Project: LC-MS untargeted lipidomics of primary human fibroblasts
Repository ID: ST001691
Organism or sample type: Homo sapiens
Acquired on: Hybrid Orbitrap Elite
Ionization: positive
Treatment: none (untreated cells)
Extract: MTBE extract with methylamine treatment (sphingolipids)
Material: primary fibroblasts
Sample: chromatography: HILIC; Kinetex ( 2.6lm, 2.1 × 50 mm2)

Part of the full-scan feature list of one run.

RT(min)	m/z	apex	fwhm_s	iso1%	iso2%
4.28	338.342	8.1e3	16	-	-
4.28	385.841	8.1e3	4	-	-
4.28	318.279	6.9e3	12	-	-
4.28	301.141	6.3e3	8	-	-
4.28	297.242	6.2e3	14	-	-
4.28	301.060	4.9e3	14	-	-
4.28	236.149	3.8e3	5	-	-
4.30	313.882	1.5e4	35	-	-
4.30	303.892	7.7e3	7	-	-
4.30	298.274	6.2e3	36	-	-
4.30	552.750	5.7e3	5	-	-
4.30	358.940	5.0e3	11	-	-
4.31	447.347	8.3e3	35	-	-
4.31	215.127	6.0e3	17	-	-
4.31	314.916	4.9e3	11	-	-
4.31	357.275	4.3e3	7	-	-
4.31	225.149	2.7e3	6	-	-
4.33	224.176	1.7e4	5	-	-
4.33	268.202	1.0e4	7	-	-
4.33	340.212	9.3e3	27	-	-
4.33	223.108	6.4e3	8	-	-
4.33	303.884	4.9e3	6	-	-
4.33	296.905	4.7e3	6	-	-
4.33	334.332	4.3e3	7	-	-
4.34	250.954	1.3e4	14	-	-
4.34	280.926	9.1e3	11	-	-
4.34	279.948	8.5e3	6	-	-
4.34	327.898	8.1e3	12	-	-
4.34	277.144	6.6e3	15	-	-
4.34	906.259	6.4e3	28	-	-
4.34	210.170	5.6e3	9	-	-
4.34	202.144	5.5e3	16	-	-
4.34	369.125	5.0e3	13	-	-
4.34	253.966	4.6e3	3	-	-
4.34	293.175	4.0e3	6	-	-
4.34	394.259	3.8e3	7	-	-
4.35	494.360	7.8e3	3	-	-
4.35	238.201	7.6e3	6	-	-
4.35	276.937	4.3e3	7	-	-
4.35	281.211	3.3e3	9	-	-
